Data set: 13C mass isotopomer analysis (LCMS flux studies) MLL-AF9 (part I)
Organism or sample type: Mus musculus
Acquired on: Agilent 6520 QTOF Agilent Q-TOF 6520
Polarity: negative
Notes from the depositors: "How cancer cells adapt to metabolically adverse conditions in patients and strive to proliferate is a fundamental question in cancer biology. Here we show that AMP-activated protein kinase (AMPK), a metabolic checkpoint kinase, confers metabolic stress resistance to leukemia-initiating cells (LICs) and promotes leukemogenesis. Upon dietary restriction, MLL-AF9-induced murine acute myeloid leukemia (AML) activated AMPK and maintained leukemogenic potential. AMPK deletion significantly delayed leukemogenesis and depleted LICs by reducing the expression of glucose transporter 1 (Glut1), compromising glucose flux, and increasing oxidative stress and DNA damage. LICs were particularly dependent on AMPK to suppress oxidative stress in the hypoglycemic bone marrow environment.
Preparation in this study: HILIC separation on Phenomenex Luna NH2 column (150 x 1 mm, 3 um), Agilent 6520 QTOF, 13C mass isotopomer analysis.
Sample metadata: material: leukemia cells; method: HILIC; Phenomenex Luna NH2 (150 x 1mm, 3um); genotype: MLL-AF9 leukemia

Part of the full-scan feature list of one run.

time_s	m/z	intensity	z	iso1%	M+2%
926	382.992	1.1e4	1	19	-
926	478.982	1.1e4	1	24	15
926	669.102	1.0e4	-	-	-
926	280.022	6.7e3	-	-	-
927	692.074	8.3e3	-	-	-
928	670.091	9.1e4	1	23	6
930	211.001	1.1e4	1	9	-
931	346.055	1.0e6	1	12	2
931	693.118	1.8e5	1	25	6
931	424.032	3.5e4	1	19	8
931	516.052	2.2e4	1	18	6
931	715.100	2.2e4	1	27	8
931	1040.180	1.3e4	1	38	13
931	502.009	1.0e4	1	23	13
931	134.046	9.8e3	1	10	-
931	653.138	7.1e3	1	29	12
932	404.013	2.9e4	1	13	62
935	236.022	3.2e4	-	-	-
936	266.033	2.4e4	1	10	7
940	250.038	6.0e4	1	11	6
940	458.180	7.1e3	1	24	-
941	129.019	1.3e4	1	6	-
941	208.933	6.9e3	-	-	-
942	588.074	1.4e4	1	21	7
943	232.923	9.2e3	-	-	-
944	441.131	7.4e3	-	-	-
945	604.069	3.5e4	1	22	7
947	305.066	1.5e4	2	27	-
948	611.144	1.9e5	1	25	14
948	633.126	1.6e4	1	28	16
948	258.920	1.1e4	-	-	-
950	154.945	8.4e3	-	-	-
951	324.943	7.6e3	-	-	-
954	252.923	1.2e4	-	-	-
955	312.890	1.2e4	-	-	-
955	168.990	7.0e3	-	-	-
955	294.880	6.4e3	-	-	-
957	234.913	2.6e4	-	-	-
957	434.815	8.6e3	-	-	-
961	194.945	2.2e4	-	-	-
